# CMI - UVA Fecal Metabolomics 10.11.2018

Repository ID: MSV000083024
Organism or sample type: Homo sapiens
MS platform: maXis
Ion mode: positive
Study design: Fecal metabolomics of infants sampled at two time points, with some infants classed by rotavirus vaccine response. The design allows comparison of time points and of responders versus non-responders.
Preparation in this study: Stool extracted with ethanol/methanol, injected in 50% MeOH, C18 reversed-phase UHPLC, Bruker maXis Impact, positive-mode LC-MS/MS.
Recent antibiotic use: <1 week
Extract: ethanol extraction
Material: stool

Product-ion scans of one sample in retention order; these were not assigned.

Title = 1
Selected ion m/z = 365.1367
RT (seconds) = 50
Peak: 98.0945 / 16
Peak: 134.9311 / 18
Peak: 151.1121 / 16
Peak: 173.0146 / 51
Peak: 181.0824 / 15
Peak: 243.0990 / 25
Peak: 247.0492 / 24
Peak: 307.0959 / 18
Peak: 363.1739 / 27
Peak: 365.1328 / 100

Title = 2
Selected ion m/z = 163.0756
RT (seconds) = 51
Peak: 84.9588 / 100
Peak: 85.9612 / 12
Peak: 98.0965 / 11
Peak: 105.0331 / 76
Peak: 119.9716 / 11
Peak: 125.9853 / 11
Peak: 141.0369 / 11
Peak: 145.0174 / 9
Peak: 161.0106 / 9
Peak: 163.0737 / 71

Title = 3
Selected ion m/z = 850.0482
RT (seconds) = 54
Peak: 182.9677 / 8
Peak: 243.9444 / 9
Peak: 245.9337 / 20
Peak: 249.9011 / 11
Peak: 304.9247 / 9
Peak: 431.9604 / 9
Peak: 675.9791 / 21
Peak: 808.0001 / 100
Peak: 809.0065 / 32
Peak: 850.0562 / 8

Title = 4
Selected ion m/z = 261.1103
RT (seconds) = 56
Peak: 86.0964 / 36
Peak: 87.0312 / 17
Peak: 128.1079 / 22
Peak: 131.0571 / 28
Peak: 182.1176 / 18
Peak: 191.0253 / 13
Peak: 200.1263 / 100
Peak: 218.1342 / 18
Peak: 246.1394 / 51
Peak: 261.1115 / 16

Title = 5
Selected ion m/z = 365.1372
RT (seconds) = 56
Peak: 222.9731 / 8
Peak: 226.9722 / 7
Peak: 230.1025 / 6
Peak: 233.0912 / 7
Peak: 261.0664 / 6
Peak: 285.0663 / 12
Peak: 292.1199 / 6
Peak: 327.1628 / 6
Peak: 347.1909 / 6
Peak: 365.1347 / 100

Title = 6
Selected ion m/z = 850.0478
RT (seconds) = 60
Peak: 227.9321 / 11
Peak: 243.9414 / 7
Peak: 245.9388 / 17
Peak: 248.9167 / 8
Peak: 299.9213 / 6
Peak: 675.9720 / 13
Peak: 695.9873 / 8
Peak: 808.0022 / 100
Peak: 809.0021 / 26
Peak: 850.0411 / 6

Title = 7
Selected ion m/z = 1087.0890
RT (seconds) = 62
Peak: 120.0812 / 21
Peak: 166.0880 / 11
Peak: 229.9279 / 4
Peak: 245.9403 / 4
Peak: 247.9359 / 8
Peak: 321.9299 / 10
Peak: 565.9681 / 9
Peak: 677.9769 / 5
Peak: 922.0123 / 100
Peak: 923.0134 / 16

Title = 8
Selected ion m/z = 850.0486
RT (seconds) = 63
Peak: 227.9292 / 8
Peak: 228.9099 / 8
Peak: 234.9634 / 5
Peak: 245.9377 / 11
Peak: 299.9295 / 6
Peak: 319.9321 / 6
Peak: 543.9632 / 7
Peak: 675.9756 / 10
Peak: 807.9971 / 100
Peak: 809.0029 / 10

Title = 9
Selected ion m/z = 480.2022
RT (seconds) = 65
Peak: 79.1063 / 6
Peak: 116.0022 / 5
Peak: 120.0806 / 72
Peak: 121.0823 / 15
Peak: 166.0861 / 100
Peak: 167.0881 / 13
Peak: 184.0355 / 5
Peak: 187.1114 / 6
Peak: 257.9552 / 5
Peak: 427.1277 / 5

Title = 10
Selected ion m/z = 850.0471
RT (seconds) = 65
Peak: 175.9854 / 8
Peak: 227.9263 / 15
Peak: 234.9657 / 10
Peak: 246.9197 / 13
Peak: 543.9523 / 13
Peak: 655.9792 / 8
Peak: 675.9895 / 16
Peak: 807.9981 / 100
Peak: 809.0035 / 23
Peak: 850.0449 / 8

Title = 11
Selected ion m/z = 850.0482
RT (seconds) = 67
Peak: 227.9276 / 8
Peak: 245.9331 / 10
Peak: 246.9190 / 10
Peak: 319.9452 / 5
Peak: 543.9523 / 7
Peak: 563.9590 / 7
Peak: 675.9842 / 13
Peak: 807.9985 / 100
Peak: 808.9992 / 22
Peak: 850.0494 / 21

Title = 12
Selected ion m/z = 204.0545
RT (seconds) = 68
Peak: 84.9593 / 100
Peak: 86.0950 / 16
Peak: 98.9708 / 17
Peak: 102.9658 / 20
Peak: 118.9439 / 27
Peak: 120.9413 / 15
Peak: 136.9563 / 21
Peak: 145.0195 / 29
Peak: 157.1380 / 17
Peak: 161.9764 / 15

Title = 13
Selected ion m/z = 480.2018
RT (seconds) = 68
Peak: 120.0812 / 100
Peak: 121.0822 / 10
Peak: 149.0614 / 5
Peak: 166.0263 / 5
Peak: 166.0875 / 93
Peak: 167.0892 / 13
Peak: 407.0558 / 4

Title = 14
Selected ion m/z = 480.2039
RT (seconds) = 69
Peak: 94.0727 / 5
Peak: 97.0452 / 5
Peak: 120.0802 / 89
Peak: 121.0838 / 18
Peak: 131.0491 / 8
Peak: 166.0882 / 100
Peak: 167.0849 / 12
Peak: 232.0614 / 5
Peak: 285.0219 / 5
Peak: 441.1060 / 5

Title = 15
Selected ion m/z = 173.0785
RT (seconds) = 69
Peak: 84.9598 / 100
Peak: 95.0843 / 28
Peak: 125.9862 / 16
Peak: 129.1074 / 11
Peak: 129.9782 / 15
Peak: 131.9334 / 16
Peak: 137.0956 / 15
Peak: 144.0467 / 12
Peak: 155.1105 / 13
Peak: 173.0766 / 49

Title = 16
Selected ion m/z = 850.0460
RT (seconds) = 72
Peak: 248.9147 / 11
Peak: 337.9414 / 5
Peak: 431.9613 / 5
Peak: 563.9733 / 7
Peak: 655.9779 / 5
Peak: 807.9343 / 6
Peak: 808.0001 / 100
Peak: 808.9971 / 22
Peak: 809.0736 / 7
Peak: 850.0525 / 17

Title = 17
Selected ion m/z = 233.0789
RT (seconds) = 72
Peak: 84.0801 / 15
Peak: 84.9597 / 37
Peak: 105.0344 / 10
Peak: 143.9960 / 25
Peak: 144.9546 / 11
Peak: 145.0186 / 15
Peak: 163.0248 / 12
Peak: 186.1182 / 8
Peak: 208.9748 / 9
Peak: 233.0802 / 100

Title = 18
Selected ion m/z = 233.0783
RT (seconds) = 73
Peak: 84.9612 / 41
Peak: 86.0959 / 8
Peak: 105.0335 / 9
Peak: 125.9836 / 16
Peak: 143.9948 / 18
Peak: 162.9647 / 11
Peak: 163.0095 / 7
Peak: 163.0340 / 12
Peak: 174.9927 / 10
Peak: 233.0788 / 100

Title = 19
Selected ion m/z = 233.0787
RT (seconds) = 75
Peak: 84.9596 / 55
Peak: 125.9862 / 19
Peak: 143.0013 / 7
Peak: 143.9964 / 14
Peak: 145.0167 / 7
Peak: 162.9737 / 9
Peak: 163.0236 / 8
Peak: 197.0111 / 10
Peak: 207.0364 / 8
Peak: 233.0805 / 100

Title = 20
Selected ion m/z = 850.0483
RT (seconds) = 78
Peak: 227.9209 / 5
Peak: 228.9143 / 4
Peak: 245.9382 / 6
Peak: 319.9375 / 5
Peak: 563.9717 / 6
Peak: 675.9659 / 11
Peak: 695.9930 / 4
Peak: 807.9987 / 100
Peak: 808.9985 / 22
Peak: 850.0402 / 9

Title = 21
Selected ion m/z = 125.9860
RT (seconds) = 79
Peak: 84.0429 / 7
Peak: 84.9594 / 100
Peak: 85.0649 / 6
Peak: 102.9720 / 6
Peak: 110.9712 / 9

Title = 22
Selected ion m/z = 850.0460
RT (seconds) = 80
Peak: 183.9514 / 7
Peak: 227.9240 / 7
Peak: 245.9357 / 10
Peak: 297.9325 / 10
Peak: 319.9414 / 7
Peak: 543.9608 / 6
Peak: 620.6133 / 6
Peak: 675.9756 / 15
Peak: 808.0016 / 100
Peak: 809.0024 / 15

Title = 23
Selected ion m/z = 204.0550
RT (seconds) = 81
Peak: 84.9589 / 100
Peak: 90.9149 / 14
Peak: 97.0521 / 10
Peak: 102.9697 / 15
Peak: 119.9415 / 11
Peak: 121.9477 / 15
Peak: 144.0247 / 11
Peak: 146.0213 / 12
Peak: 157.0775 / 12
Peak: 161.0120 / 17

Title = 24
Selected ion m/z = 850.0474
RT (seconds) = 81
Peak: 225.9303 / 5
Peak: 227.9287 / 11
Peak: 228.9073 / 5
Peak: 243.9404 / 4
Peak: 245.9387 / 7
Peak: 299.9186 / 5
Peak: 675.9816 / 7
Peak: 808.0020 / 100
Peak: 808.9997 / 27
Peak: 850.0510 / 13

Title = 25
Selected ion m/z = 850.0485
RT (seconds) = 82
Peak: 175.9906 / 15
Peak: 236.9621 / 10
Peak: 245.9354 / 15
Peak: 271.9359 / 12
Peak: 299.9299 / 11
Peak: 543.9653 / 10
Peak: 675.9780 / 17
Peak: 808.0035 / 100
Peak: 809.0065 / 44
Peak: 850.0367 / 10

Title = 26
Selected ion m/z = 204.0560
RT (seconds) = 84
Peak: 83.0880 / 9
Peak: 84.9600 / 100
Peak: 102.9694 / 17
Peak: 118.9422 / 10
Peak: 145.0157 / 14
Peak: 156.9695 / 11
Peak: 156.9958 / 11
Peak: 161.0103 / 32
Peak: 163.0249 / 14
Peak: 174.0103 / 9

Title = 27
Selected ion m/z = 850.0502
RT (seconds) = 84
Peak: 225.9322 / 8
Peak: 227.9269 / 6
Peak: 246.9213 / 7
Peak: 299.9250 / 8
Peak: 359.9416 / 6
Peak: 523.9553 / 6
Peak: 675.9813 / 14
Peak: 807.9136 / 6
Peak: 808.0039 / 100
Peak: 809.0026 / 11

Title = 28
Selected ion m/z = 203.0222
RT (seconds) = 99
Peak: 84.9593 / 100
Peak: 90.9463 / 32
Peak: 97.9690 / 40
Peak: 113.9634 / 48
Peak: 118.9429 / 46
Peak: 136.9532 / 26
Peak: 138.9909 / 26
Peak: 141.9601 / 42
Peak: 156.1396 / 98
Peak: 159.9676 / 25

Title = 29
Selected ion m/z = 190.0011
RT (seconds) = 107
Peak: 84.9593 / 100
Peak: 86.9909 / 13
Peak: 125.9901 / 19
Peak: 135.0745 / 12
Peak: 143.0027 / 12
Peak: 143.9984 / 22
Peak: 145.9920 / 15
Peak: 163.0245 / 32
Peak: 178.0365 / 13
Peak: 186.9873 / 12

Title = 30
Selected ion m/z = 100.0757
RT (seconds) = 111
Peak: 83.1800 / 4
Peak: 100.0761 / 100

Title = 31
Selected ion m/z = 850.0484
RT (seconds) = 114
Peak: 185.9559 / 6
Peak: 227.9227 / 9
Peak: 245.9384 / 7
Peak: 319.9348 / 7
Peak: 411.9435 / 10
Peak: 563.9612 / 10
Peak: 675.9772 / 15
Peak: 808.0007 / 100
Peak: 809.0012 / 16
Peak: 850.0425 / 9

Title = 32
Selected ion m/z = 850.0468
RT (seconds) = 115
Peak: 236.9676 / 6
Peak: 243.9419 / 4
Peak: 245.9342 / 14
Peak: 246.9184 / 8
Peak: 299.9307 / 6
Peak: 563.9668 / 5
Peak: 675.9807 / 9
Peak: 808.0009 / 100
Peak: 809.0066 / 19
Peak: 850.0451 / 15

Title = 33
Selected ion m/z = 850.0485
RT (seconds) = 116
Peak: 175.9824 / 5
Peak: 246.9242 / 5
Peak: 247.9307 / 5
Peak: 258.9615 / 5
Peak: 543.9659 / 8
Peak: 675.9904 / 14
Peak: 808.0010 / 100
Peak: 809.0030 / 27
Peak: 810.0114 / 7
Peak: 850.0527 / 9

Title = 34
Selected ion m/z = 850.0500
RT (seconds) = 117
Peak: 175.9856 / 6
Peak: 227.9274 / 15
Peak: 233.0754 / 7
Peak: 245.9350 / 19
Peak: 248.9133 / 7
Peak: 675.9807 / 8
Peak: 693.9944 / 8
Peak: 807.9994 / 100
Peak: 809.0110 / 21
Peak: 850.0609 / 9

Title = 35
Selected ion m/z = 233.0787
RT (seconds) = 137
Peak: 84.9602 / 100
Peak: 105.0323 / 13
Peak: 125.9828 / 20
Peak: 143.9963 / 18
Peak: 145.0182 / 23
Peak: 172.9590 / 13
Peak: 181.0378 / 26
Peak: 192.9996 / 13
Peak: 208.9819 / 14
Peak: 233.0807 / 91

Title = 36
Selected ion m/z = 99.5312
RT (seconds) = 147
Peak: 76.0183 / 92
Peak: 77.9915 / 35
Peak: 80.9922 / 29
Peak: 87.0065 / 100
Peak: 88.0245 / 36
Peak: 89.9974 / 37
Peak: 96.0108 / 55
Peak: 97.0317 / 66

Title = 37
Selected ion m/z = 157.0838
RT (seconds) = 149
Peak: 90.9480 / 7
Peak: 111.0744 / 6
Peak: 113.0604 / 8
Peak: 120.0410 / 6
Peak: 128.9545 / 6
Peak: 135.9461 / 6
Peak: 138.0305 / 7
Peak: 141.0862 / 8
Peak: 150.0610 / 6
Peak: 157.0834 / 100

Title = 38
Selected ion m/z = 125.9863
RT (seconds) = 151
Peak: 84.0831 / 13
Peak: 84.9591 / 100
Peak: 96.0334 / 11
Peak: 97.9892 / 4
Peak: 99.0806 / 14
Peak: 103.0209 / 19
Peak: 110.9721 / 13
Peak: 114.0440 / 65
Peak: 123.0354 / 13

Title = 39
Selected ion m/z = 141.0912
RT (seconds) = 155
Peak: 84.0816 / 10
Peak: 85.0307 / 9
Peak: 85.0675 / 12
Peak: 97.0646 / 100
Peak: 114.0443 / 8
Peak: 114.1292 / 11
Peak: 123.0893 / 12
Peak: 125.1032 / 13
Peak: 138.0241 / 12
Peak: 141.0920 / 12

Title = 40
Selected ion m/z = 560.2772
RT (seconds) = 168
Peak: 189.0454 / 9
Peak: 203.0628 / 7
Peak: 204.0678 / 7
Peak: 205.0756 / 7
Peak: 245.1075 / 26
Peak: 268.1450 / 6
Peak: 288.1503 / 32
Peak: 289.1536 / 8
Peak: 332.1416 / 100
Peak: 333.1468 / 17

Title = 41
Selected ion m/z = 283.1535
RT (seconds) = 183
Peak: 97.0639 / 14
Peak: 99.0456 / 14
Peak: 107.0500 / 10
Peak: 123.0812 / 11
Peak: 127.0760 / 12
Peak: 128.0647 / 12
Peak: 155.1079 / 12
Peak: 179.1082 / 11
Peak: 183.1048 / 11
Peak: 283.1503 / 100

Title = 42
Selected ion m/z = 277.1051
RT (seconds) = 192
Peak: 119.0858 / 18
Peak: 148.1016 / 20
Peak: 149.0605 / 58
Peak: 169.0877 / 20
Peak: 173.1265 / 18
Peak: 183.1019 / 21
Peak: 194.0659 / 20
Peak: 232.1682 / 21
Peak: 248.1110 / 19
Peak: 277.1077 / 100

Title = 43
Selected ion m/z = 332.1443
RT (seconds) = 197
Peak: 105.0341 / 29
Peak: 125.0958 / 10
Peak: 144.1403 / 19
Peak: 149.0596 / 100
Peak: 150.0622 / 13
Peak: 204.0718 / 12
Peak: 231.0563 / 16
Peak: 245.1115 / 20
Peak: 288.1510 / 33
Peak: 332.1412 / 70

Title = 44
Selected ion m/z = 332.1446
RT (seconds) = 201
Peak: 149.0592 / 100
Peak: 150.0616 / 10
Peak: 151.1143 / 9
Peak: 158.1519 / 9
Peak: 188.1275 / 8
Peak: 203.0611 / 9
Peak: 231.0566 / 16
Peak: 245.1116 / 30
Peak: 288.1530 / 19
Peak: 332.1427 / 54

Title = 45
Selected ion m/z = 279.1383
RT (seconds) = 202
Peak: 95.0824 / 28
Peak: 107.0840 / 29
Peak: 127.1130 / 42
Peak: 189.0740 / 33
Peak: 199.0762 / 33
Peak: 211.0717 / 32
Peak: 218.0712 / 37
Peak: 223.0798 / 37
Peak: 232.0950 / 29
Peak: 279.1424 / 100

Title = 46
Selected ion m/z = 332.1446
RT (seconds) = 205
Peak: 105.0326 / 14
Peak: 149.0599 / 100
Peak: 205.0787 / 20
Peak: 209.1188 / 25
Peak: 210.1210 / 11
Peak: 231.0557 / 20
Peak: 245.1107 / 22
Peak: 288.1491 / 39
Peak: 295.1924 / 21
Peak: 332.1458 / 57

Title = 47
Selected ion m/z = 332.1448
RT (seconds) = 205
Peak: 105.0324 / 33
Peak: 149.0601 / 100
Peak: 150.0639 / 14
Peak: 203.0632 / 19
Peak: 209.1180 / 24
Peak: 231.0574 / 13
Peak: 245.1121 / 19
Peak: 288.1507 / 28
Peak: 295.1917 / 26
Peak: 332.1421 / 30

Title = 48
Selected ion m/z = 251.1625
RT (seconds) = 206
Peak: 83.0849 / 31
Peak: 87.0407 / 15
Peak: 96.0818 / 16
Peak: 122.0806 / 20
Peak: 137.0949 / 14
Peak: 175.1131 / 24
Peak: 189.0430 / 15
Peak: 195.0327 / 18
Peak: 235.1784 / 24
Peak: 251.1638 / 100

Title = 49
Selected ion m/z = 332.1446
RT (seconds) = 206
Peak: 105.0324 / 22
Peak: 149.0598 / 100
Peak: 150.0651 / 8
Peak: 203.0614 / 7
Peak: 209.1175 / 9
Peak: 245.1050 / 11
Peak: 288.1533 / 23
Peak: 295.1936 / 9
Peak: 315.0497 / 11
Peak: 332.1405 / 44

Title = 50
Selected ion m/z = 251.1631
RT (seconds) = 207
Peak: 112.9910 / 25
Peak: 125.0948 / 27
Peak: 165.0229 / 22
Peak: 195.0758 / 28
Peak: 197.0155 / 20
Peak: 229.0945 / 20
Peak: 238.0956 / 25
Peak: 240.0950 / 32
Peak: 245.0635 / 43
Peak: 251.1609 / 100

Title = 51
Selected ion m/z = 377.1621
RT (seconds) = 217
Peak: 105.0324 / 7
Peak: 160.9916 / 10
Peak: 179.0017 / 9
Peak: 197.0137 / 9
Peak: 197.0823 / 8
Peak: 206.0906 / 7
Peak: 215.0217 / 11
Peak: 258.1018 / 100
Peak: 259.1060 / 6
Peak: 295.0837 / 5

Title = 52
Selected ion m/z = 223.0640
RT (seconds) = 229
Peak: 93.0685 / 14
Peak: 133.0115 / 13
Peak: 180.9786 / 15
Peak: 191.0017 / 56
Peak: 193.1038 / 12
Peak: 197.0108 / 12
Peak: 202.1011 / 14
Peak: 207.0324 / 65
Peak: 209.0106 / 47
Peak: 223.0630 / 100

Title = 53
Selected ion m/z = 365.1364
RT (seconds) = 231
Peak: 79.0542 / 9
Peak: 105.0339 / 10
Peak: 131.0830 / 12
Peak: 197.0713 / 10
Peak: 217.0840 / 9
Peak: 225.1766 / 10
Peak: 346.2727 / 20
Peak: 363.1868 / 21
Peak: 363.3033 / 13
Peak: 365.1353 / 100

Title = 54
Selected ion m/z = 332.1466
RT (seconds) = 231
Peak: 95.0843 / 10
Peak: 105.0331 / 36
Peak: 149.0610 / 100
Peak: 150.0611 / 18
Peak: 191.0612 / 9
Peak: 204.0731 / 8
Peak: 231.0590 / 9
Peak: 245.1089 / 12
Peak: 261.2198 / 7
Peak: 288.1466 / 20

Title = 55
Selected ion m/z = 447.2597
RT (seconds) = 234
Peak: 136.1135 / 29
Peak: 149.0248 / 51
Peak: 149.0587 / 100
Peak: 163.0737 / 38
Peak: 227.1294 / 97
Peak: 241.1394 / 44
Peak: 245.1411 / 34
Peak: 259.1552 / 52
Peak: 429.2455 / 70
Peak: 445.3031 / 41

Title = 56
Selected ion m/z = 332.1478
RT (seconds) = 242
Peak: 83.0848 / 6
Peak: 105.0334 / 23
Peak: 125.0956 / 14
Peak: 149.0596 / 100
Peak: 150.0619 / 5
Peak: 189.1127 / 10
Peak: 231.0560 / 10
Peak: 245.1086 / 11
Peak: 288.1558 / 6
Peak: 332.1481 / 11

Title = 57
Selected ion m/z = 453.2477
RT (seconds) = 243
Peak: 95.0863 / 10
Peak: 105.0700 / 8
Peak: 107.0845 / 10
Peak: 125.0584 / 11
Peak: 189.1139 / 9
Peak: 227.1271 / 8
Peak: 267.1198 / 9
Peak: 275.1298 / 7
Peak: 451.2659 / 7
Peak: 453.2478 / 100

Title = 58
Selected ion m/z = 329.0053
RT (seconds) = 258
Peak: 98.9839 / 100
Peak: 105.0321 / 8
Peak: 116.9933 / 5
Peak: 149.0603 / 15
Peak: 174.9923 / 20
Peak: 327.2559 / 5

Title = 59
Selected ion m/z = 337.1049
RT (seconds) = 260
Peak: 77.0390 / 4
Peak: 105.0277 / 5
Peak: 141.0613 / 4
Peak: 149.0269 / 4
Peak: 203.0887 / 4
Peak: 313.2221 / 3
Peak: 331.7389 / 4
Peak: 335.1877 / 10
Peak: 335.2238 / 24
Peak: 337.1070 / 100

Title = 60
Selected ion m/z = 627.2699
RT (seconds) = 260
Peak: 195.0336 / 10
Peak: 209.0494 / 13
Peak: 213.0406 / 12
Peak: 213.1117 / 15
Peak: 227.0594 / 30
Peak: 227.1299 / 28
Peak: 231.0522 / 17
Peak: 245.0686 / 24
Peak: 263.0804 / 15
Peak: 627.2705 / 100

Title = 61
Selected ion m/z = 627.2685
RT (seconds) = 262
Peak: 129.0678 / 20
Peak: 209.0487 / 41
Peak: 227.1309 / 26
Peak: 245.0759 / 23
Peak: 263.0779 / 27
Peak: 385.1952 / 18
Peak: 624.3093 / 35
Peak: 625.3081 / 24
Peak: 625.3546 / 26
Peak: 627.2703 / 100

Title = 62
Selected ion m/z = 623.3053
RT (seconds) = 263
Peak: 125.0955 / 4
Peak: 209.0798 / 10
Peak: 227.1271 / 5
Peak: 243.9412 / 4
Peak: 331.9563 / 4
Peak: 435.1967 / 7
Peak: 437.2109 / 4
Peak: 476.0099 / 4
Peak: 621.4095 / 4
Peak: 623.3043 / 100

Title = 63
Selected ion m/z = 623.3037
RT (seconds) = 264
Peak: 123.0784 / 7
Peak: 209.0777 / 18
Peak: 227.1286 / 11
Peak: 267.9408 / 7
Peak: 435.1979 / 10
Peak: 437.2172 / 7
Peak: 620.3488 / 7
Peak: 621.3510 / 7
Peak: 621.4083 / 7
Peak: 623.3041 / 100

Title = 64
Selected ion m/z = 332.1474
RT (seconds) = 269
Peak: 84.9595 / 8
Peak: 93.0676 / 5
Peak: 105.0321 / 31
Peak: 135.1149 / 6
Peak: 148.9958 / 5
Peak: 149.0591 / 100
Peak: 150.0616 / 14
Peak: 173.0609 / 6
Peak: 203.0622 / 5
Peak: 296.0269 / 5

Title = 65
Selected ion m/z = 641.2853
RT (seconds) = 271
Peak: 125.0939 / 15
Peak: 209.0477 / 26
Peak: 227.0593 / 50
Peak: 227.1280 / 49
Peak: 245.0689 / 42
Peak: 246.0738 / 9
Peak: 263.0801 / 38
Peak: 301.0936 / 14
Peak: 453.1794 / 12
Peak: 641.2861 / 100

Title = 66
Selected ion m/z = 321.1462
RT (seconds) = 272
Peak: 83.0855 / 23
Peak: 109.0641 / 23
Peak: 125.0981 / 30
Peak: 209.0465 / 42
Peak: 227.0501 / 22
Peak: 228.0635 / 23
Peak: 245.0684 / 100
Peak: 245.1889 / 23
Peak: 263.0762 / 83
Peak: 285.0710 / 23

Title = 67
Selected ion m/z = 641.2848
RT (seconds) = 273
Peak: 123.0820 / 13
Peak: 149.0646 / 14
Peak: 209.0488 / 26
Peak: 227.0610 / 40
Peak: 227.1260 / 47
Peak: 263.0813 / 14
Peak: 337.2082 / 15
Peak: 638.4227 / 16
Peak: 639.3415 / 15
Peak: 641.2864 / 100

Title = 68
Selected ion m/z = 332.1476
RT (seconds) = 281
Peak: 95.0836 / 10
Peak: 105.0362 / 14
Peak: 145.0815 / 6
Peak: 149.0592 / 100
Peak: 150.0631 / 16
Peak: 210.0927 / 7
Peak: 212.1013 / 6
Peak: 277.2227 / 9
Peak: 288.1528 / 11
Peak: 295.2256 / 7

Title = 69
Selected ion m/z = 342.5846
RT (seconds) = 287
Peak: 77.0388 / 7
Peak: 105.0337 / 100
Peak: 106.0364 / 6
Peak: 149.0594 / 68
Peak: 150.0615 / 5
Peak: 163.0762 / 7
Peak: 239.0013 / 8
Peak: 265.0166 / 15
Peak: 283.0273 / 45
Peak: 285.0267 / 7

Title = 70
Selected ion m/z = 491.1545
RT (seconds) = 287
Peak: 105.0335 / 16
Peak: 149.0598 / 16
Peak: 160.9911 / 7
Peak: 179.0019 / 6
Peak: 197.0122 / 5
Peak: 334.0970 / 100
Peak: 335.0995 / 10

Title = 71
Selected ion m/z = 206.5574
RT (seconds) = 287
Peak: 77.0386 / 15
Peak: 105.0334 / 100
Peak: 106.0380 / 5
Peak: 117.0005 / 10
Peak: 147.9844 / 7
Peak: 160.9917 / 21
Peak: 165.9991 / 6
Peak: 179.0002 / 27
Peak: 197.0108 / 24

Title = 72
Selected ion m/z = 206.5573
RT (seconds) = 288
Peak: 77.0381 / 6
Peak: 105.0335 / 100
Peak: 106.0364 / 5
Peak: 160.9923 / 13
Peak: 179.0032 / 13
Peak: 197.0115 / 16

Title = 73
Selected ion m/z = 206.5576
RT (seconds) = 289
Peak: 77.0380 / 24
Peak: 84.9611 / 17
Peak: 105.0351 / 100
Peak: 106.0363 / 14
Peak: 149.0597 / 14
Peak: 160.9916 / 31
Peak: 165.9916 / 18
Peak: 179.0023 / 17
Peak: 197.0147 / 40
Peak: 197.1342 / 15

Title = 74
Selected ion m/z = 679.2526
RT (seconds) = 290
Peak: 149.0573 / 11
Peak: 160.9919 / 13
Peak: 215.0260 / 9
Peak: 337.1057 / 61
Peak: 338.1127 / 20
Peak: 365.0902 / 10
Peak: 365.1342 / 100
Peak: 366.1407 / 17
Peak: 469.0439 / 12
Peak: 619.2353 / 14

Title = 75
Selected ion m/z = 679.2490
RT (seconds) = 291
Peak: 107.0843 / 9
Peak: 145.1011 / 9
Peak: 184.0743 / 9
Peak: 337.1040 / 92
Peak: 338.1075 / 11
Peak: 365.1400 / 100
Peak: 366.1405 / 24
Peak: 367.1434 / 14
Peak: 507.3331 / 9
Peak: 619.2425 / 12

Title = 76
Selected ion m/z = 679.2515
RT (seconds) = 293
Peak: 160.9893 / 10
Peak: 163.1082 / 8
Peak: 257.1096 / 8
Peak: 337.1057 / 62
Peak: 365.1359 / 100
Peak: 365.2297 / 7
Peak: 366.1420 / 28
Peak: 560.2979 / 8
Peak: 619.2159 / 7
Peak: 677.4409 / 15

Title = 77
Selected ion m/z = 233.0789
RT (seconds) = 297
Peak: 105.0359 / 8
Peak: 106.0406 / 8
Peak: 120.9722 / 8
Peak: 122.9748 / 9
Peak: 149.9412 / 15
Peak: 161.0199 / 13
Peak: 179.0772 / 11
Peak: 191.0190 / 8
Peak: 200.1036 / 10
Peak: 233.0824 / 100

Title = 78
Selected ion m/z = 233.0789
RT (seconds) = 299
Peak: 83.0504 / 7
Peak: 96.0533 / 11
Peak: 127.0706 / 9
Peak: 141.0164 / 9
Peak: 156.9990 / 11
Peak: 209.0943 / 8
Peak: 209.1102 / 10
Peak: 218.0691 / 10
Peak: 223.0310 / 7
Peak: 233.0793 / 100

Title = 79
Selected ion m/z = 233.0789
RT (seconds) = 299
Peak: 84.9583 / 10
Peak: 101.0216 / 47
Peak: 102.0250 / 27
Peak: 147.9823 / 12
Peak: 164.9916 / 10
Peak: 185.0502 / 10
Peak: 188.0906 / 11
Peak: 197.0118 / 15
Peak: 210.1360 / 14
Peak: 233.0806 / 100

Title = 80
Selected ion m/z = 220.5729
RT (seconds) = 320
Peak: 105.0342 / 100
Peak: 106.0330 / 37
Peak: 123.0791 / 23
Peak: 150.9835 / 23
Peak: 160.9902 / 36
Peak: 163.0569 / 18
Peak: 173.0323 / 26
Peak: 179.0019 / 66
Peak: 197.0130 / 54
Peak: 212.9825 / 18

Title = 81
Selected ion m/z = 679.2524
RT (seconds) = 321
Peak: 335.2183 / 5
Peak: 337.1061 / 100
Peak: 338.1086 / 22
Peak: 365.1358 / 61
Peak: 366.1400 / 13

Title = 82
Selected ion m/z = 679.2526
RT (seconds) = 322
Peak: 337.1051 / 100
Peak: 338.1104 / 12
Peak: 365.1364 / 59
Peak: 366.1362 / 11

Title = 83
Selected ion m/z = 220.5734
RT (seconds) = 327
Peak: 77.0378 / 8
Peak: 81.0364 / 10
Peak: 105.0327 / 100
Peak: 147.9855 / 6
Peak: 160.9930 / 29
Peak: 163.0738 / 14
Peak: 178.9987 / 20
Peak: 197.0146 / 16
Peak: 214.9824 / 5
Peak: 215.0211 / 10

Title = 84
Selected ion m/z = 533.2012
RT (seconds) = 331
Peak: 105.0334 / 43
Peak: 160.9916 / 11
Peak: 163.0755 / 29
Peak: 179.0021 / 9
Peak: 197.0137 / 6
Peak: 301.1099 / 23
Peak: 362.1281 / 100
Peak: 363.1302 / 11
Peak: 503.1371 / 14
Peak: 504.1414 / 5

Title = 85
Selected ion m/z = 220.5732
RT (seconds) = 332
Peak: 77.0384 / 28
Peak: 105.0335 / 100
Peak: 106.0392 / 8
Peak: 116.9998 / 13
Peak: 160.9883 / 15
Peak: 163.0761 / 21
Peak: 179.0020 / 30
Peak: 197.0110 / 47
Peak: 214.9799 / 9
Peak: 215.0224 / 14

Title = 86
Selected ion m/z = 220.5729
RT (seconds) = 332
Peak: 77.0390 / 10
Peak: 105.0323 / 100
Peak: 106.0356 / 5
Peak: 147.9863 / 7
Peak: 160.9918 / 17
Peak: 163.0732 / 17
Peak: 179.0043 / 10
Peak: 197.0123 / 23
Peak: 215.0214 / 11
Peak: 218.0682 / 8

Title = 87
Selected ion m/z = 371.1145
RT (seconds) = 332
Peak: 77.0377 / 6
Peak: 105.0334 / 100
Peak: 106.0365 / 5
Peak: 163.0757 / 52
Peak: 164.0750 / 5

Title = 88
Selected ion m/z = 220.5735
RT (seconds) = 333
Peak: 77.0376 / 13
Peak: 105.0335 / 100
Peak: 115.0068 / 8
Peak: 126.9850 / 8
Peak: 147.9844 / 11
Peak: 160.9945 / 30
Peak: 163.0751 / 40
Peak: 179.0029 / 27
Peak: 197.0179 / 11
Peak: 215.0243 / 27

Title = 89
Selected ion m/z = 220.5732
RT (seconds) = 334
Peak: 105.0340 / 100
Peak: 132.9769 / 6
Peak: 160.9909 / 8
Peak: 163.0739 / 17
Peak: 179.0003 / 25
Peak: 197.0127 / 18
Peak: 209.0615 / 9
Peak: 215.0241 / 15

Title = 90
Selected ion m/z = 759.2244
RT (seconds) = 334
Peak: 89.0594 / 13
Peak: 160.9918 / 18
Peak: 163.0748 / 21
Peak: 178.9993 / 20
Peak: 197.0113 / 20
Peak: 399.1166 / 26
Peak: 417.0784 / 16
Peak: 435.0901 / 100
Peak: 436.0937 / 14
Peak: 437.0884 / 33

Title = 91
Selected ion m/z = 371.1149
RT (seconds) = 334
Peak: 77.0409 / 12
Peak: 85.0645 / 4
Peak: 105.0333 / 100
Peak: 163.0759 / 35
Peak: 164.0810 / 9
Peak: 167.0766 / 4
Peak: 243.0576 / 4
Peak: 268.2314 / 5
Peak: 277.2191 / 5
Peak: 368.1611 / 4

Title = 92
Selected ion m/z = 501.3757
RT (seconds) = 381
Peak: 165.1324 / 1
Peak: 222.9783 / 1
Peak: 241.9921 / 2
Peak: 397.1733 / 1
Peak: 415.1941 / 2
Peak: 433.2003 / 3
Peak: 434.1964 / 2
Peak: 443.3325 / 3
Peak: 499.3604 / 3
Peak: 501.3778 / 100

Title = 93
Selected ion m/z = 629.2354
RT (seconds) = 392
Peak: 87.0425 / 7
Peak: 133.0853 / 16
Peak: 143.0838 / 7
Peak: 261.1112 / 22
Peak: 355.2884 / 7
Peak: 395.3720 / 7
Peak: 479.4035 / 7
Peak: 509.2045 / 7
Peak: 611.4838 / 15
Peak: 629.2382 / 100

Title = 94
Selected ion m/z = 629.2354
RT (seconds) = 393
Peak: 89.0602 / 21
Peak: 133.0851 / 11
Peak: 137.1357 / 13
Peak: 261.1151 / 20
Peak: 371.2291 / 12
Peak: 409.1378 / 10
Peak: 505.3264 / 10
Peak: 523.4243 / 9
Peak: 627.4273 / 10
Peak: 629.2360 / 100

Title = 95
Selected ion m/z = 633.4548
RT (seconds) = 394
Peak: 135.1132 / 4
Peak: 167.0385 / 2
Peak: 185.8643 / 2
Peak: 221.0849 / 3
Peak: 261.1098 / 3
Peak: 630.2346 / 11
Peak: 630.4057 / 3
Peak: 631.2296 / 2
Peak: 631.4260 / 7
Peak: 633.4560 / 100

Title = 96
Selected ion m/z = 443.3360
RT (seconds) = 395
Peak: 81.0696 / 2
Peak: 107.0850 / 2
Peak: 123.0380 / 2
Peak: 191.1011 / 2
Peak: 245.2220 / 2
Peak: 320.2248 / 2
Peak: 385.2606 / 2
Peak: 425.3477 / 2
Peak: 441.2004 / 2
Peak: 443.3360 / 100

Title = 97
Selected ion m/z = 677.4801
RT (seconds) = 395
Peak: 173.1193 / 3
Peak: 337.1083 / 9
Peak: 361.2742 / 4
Peak: 365.1324 / 15
Peak: 366.1433 / 4
Peak: 367.2483 / 3
Peak: 476.1552 / 4
Peak: 495.3367 / 4
Peak: 559.0276 / 3
Peak: 677.4841 / 100

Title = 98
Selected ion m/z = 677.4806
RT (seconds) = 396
Peak: 112.9902 / 4
Peak: 337.1021 / 20
Peak: 338.1614 / 4
Peak: 365.1366 / 15
Peak: 366.1307 / 4
Peak: 479.3617 / 4
Peak: 492.2847 / 5
Peak: 593.9950 / 5
Peak: 675.4440 / 10
Peak: 677.4820 / 100

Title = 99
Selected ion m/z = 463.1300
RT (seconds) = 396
Peak: 153.0910 / 52
Peak: 207.0326 / 42
Peak: 209.0147 / 43
Peak: 223.0640 / 100
Peak: 225.0425 / 84
Peak: 267.0023 / 26
Peak: 299.0609 / 98
Peak: 300.0602 / 62
Peak: 461.2844 / 35
Peak: 461.3611 / 25

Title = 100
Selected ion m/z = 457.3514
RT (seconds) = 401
Peak: 121.0991 / 6
Peak: 123.0435 / 8
Peak: 199.1507 / 6
Peak: 210.1529 / 7
Peak: 245.2288 / 23
Peak: 325.2923 / 10
Peak: 326.2992 / 8
Peak: 395.3271 / 7
Peak: 439.3723 / 7
Peak: 457.3524 / 100

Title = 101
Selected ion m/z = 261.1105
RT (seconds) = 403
Peak: 109.1038 / 13
Peak: 124.0294 / 12
Peak: 131.0007 / 10
Peak: 131.0583 / 12
Peak: 170.9892 / 16
Peak: 215.8991 / 20
Peak: 218.0510 / 9
Peak: 222.1919 / 19
Peak: 257.0438 / 11
Peak: 261.1083 / 100

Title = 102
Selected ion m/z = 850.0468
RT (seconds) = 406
Peak: 227.9274 / 14
Peak: 228.9128 / 12
Peak: 243.9415 / 7
Peak: 245.9351 / 10
Peak: 451.9521 / 8
Peak: 543.9525 / 8
Peak: 675.9774 / 16
Peak: 807.9989 / 100
Peak: 809.0090 / 19
Peak: 850.0397 / 19

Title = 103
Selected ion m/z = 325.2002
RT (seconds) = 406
Peak: 85.1041 / 11
Peak: 95.0162 / 8
Peak: 127.0005 / 8
Peak: 135.1153 / 9
Peak: 193.1994 / 7
Peak: 247.0471 / 7
Peak: 284.3053 / 8
Peak: 322.1199 / 8
Peak: 322.7333 / 7
Peak: 325.2009 / 100

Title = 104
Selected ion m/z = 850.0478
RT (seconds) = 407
Peak: 227.9254 / 7
Peak: 246.9230 / 13
Peak: 299.9286 / 7
Peak: 543.9661 / 5
Peak: 563.9808 / 7
Peak: 675.9846 / 10
Peak: 676.9995 / 6
Peak: 808.0034 / 100
Peak: 809.0008 / 18
Peak: 850.0523 / 9

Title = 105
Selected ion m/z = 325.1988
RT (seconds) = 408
Peak: 97.0679 / 68
Peak: 97.1013 / 72
Peak: 113.9636 / 74
Peak: 135.0855 / 72
Peak: 138.0765 / 75
Peak: 156.9901 / 79
Peak: 205.0811 / 75
Peak: 221.8843 / 67
Peak: 269.1387 / 100
Peak: 302.6912 / 70

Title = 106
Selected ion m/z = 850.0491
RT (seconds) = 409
Peak: 175.9889 / 6
Peak: 212.9165 / 6
Peak: 245.9387 / 9
Peak: 248.9168 / 6
Peak: 338.1146 / 5
Peak: 675.9800 / 17
Peak: 694.0139 / 7
Peak: 808.0005 / 100
Peak: 808.9905 / 15
Peak: 850.0553 / 7

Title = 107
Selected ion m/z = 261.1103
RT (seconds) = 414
Peak: 98.9602 / 13
Peak: 105.0696 / 14
Peak: 115.0119 / 14
Peak: 139.9902 / 13
Peak: 150.9726 / 12
Peak: 175.1543 / 23
Peak: 205.2039 / 16
Peak: 212.2590 / 14
Peak: 219.2120 / 13
Peak: 261.1126 / 100

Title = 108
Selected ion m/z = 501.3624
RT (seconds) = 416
Peak: 145.0606 / 8
Peak: 168.1166 / 9
Peak: 173.9686 / 9
Peak: 197.0788 / 16
Peak: 371.1449 / 9
Peak: 374.2732 / 8
Peak: 420.2376 / 8
Peak: 480.3661 / 9
Peak: 499.2653 / 7
Peak: 501.3672 / 100

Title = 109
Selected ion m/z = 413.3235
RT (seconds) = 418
Peak: 106.0489 / 10
Peak: 128.0670 / 16
Peak: 140.9926 / 12
Peak: 147.1203 / 12
Peak: 154.0247 / 10
Peak: 157.0282 / 13
Peak: 179.1394 / 10
Peak: 337.1719 / 22
Peak: 411.3652 / 13
Peak: 413.3289 / 100

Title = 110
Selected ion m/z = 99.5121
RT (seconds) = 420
Peak: 78.9994 / 22
Peak: 80.9928 / 9
Peak: 88.0041 / 96
Peak: 89.0014 / 25
Peak: 92.9476 / 6
Peak: 97.0099 / 100
Peak: 98.0073 / 20

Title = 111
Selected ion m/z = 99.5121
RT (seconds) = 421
Peak: 78.9991 / 27
Peak: 88.0039 / 39
Peak: 89.0034 / 12
Peak: 97.0101 / 100
Peak: 98.0058 / 28

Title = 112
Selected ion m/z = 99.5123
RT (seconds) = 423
Peak: 78.0013 / 9
Peak: 83.9945 / 7
Peak: 87.0081 / 10
Peak: 88.0044 / 69
Peak: 89.0009 / 15
Peak: 97.0093 / 100
Peak: 97.8534 / 6
Peak: 98.0076 / 27

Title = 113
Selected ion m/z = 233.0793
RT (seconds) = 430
Peak: 121.1020 / 14
Peak: 125.0613 / 17
Peak: 144.9942 / 14
Peak: 174.9922 / 17
Peak: 188.0827 / 18
Peak: 190.9769 / 15
Peak: 191.1546 / 12
Peak: 192.9129 / 24
Peak: 197.1452 / 19
Peak: 233.0811 / 100

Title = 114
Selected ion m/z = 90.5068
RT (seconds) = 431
Peak: 85.5176 / 30
Peak: 88.0055 / 100
Peak: 88.5042 / 88
Peak: 89.0007 / 35

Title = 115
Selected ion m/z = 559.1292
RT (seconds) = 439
Peak: 225.0491 / 7
Peak: 227.0445 / 6
Peak: 286.0058 / 6
Peak: 299.0685 / 6
Peak: 355.0663 / 4
Peak: 372.1053 / 4
Peak: 431.0881 / 6
Peak: 545.2162 / 5
Peak: 557.3620 / 5
Peak: 559.1351 / 100

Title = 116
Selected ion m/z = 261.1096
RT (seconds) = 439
Peak: 116.9723 / 9
Peak: 125.0654 / 8
Peak: 146.9935 / 9
Peak: 166.9826 / 10
Peak: 174.0990 / 7
Peak: 209.1319 / 7
Peak: 210.8807 / 7
Peak: 235.9070 / 11
Peak: 245.8831 / 8
Peak: 261.1110 / 100

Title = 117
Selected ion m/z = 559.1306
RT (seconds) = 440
Peak: 79.0518 / 8
Peak: 101.0606 / 8
Peak: 207.0334 / 14
Peak: 207.1188 / 9
Peak: 220.0139 / 8
Peak: 223.0622 / 8
Peak: 225.0335 / 8
Peak: 281.0544 / 10
Peak: 557.4037 / 8
Peak: 559.1346 / 100

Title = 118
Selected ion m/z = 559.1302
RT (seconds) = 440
Peak: 97.0651 / 19
Peak: 145.0055 / 9
Peak: 163.1166 / 9
Peak: 223.0647 / 27
Peak: 225.0566 / 10
Peak: 253.1158 / 10
Peak: 266.9995 / 9
Peak: 301.0673 / 10
Peak: 313.2781 / 13
Peak: 559.1284 / 100
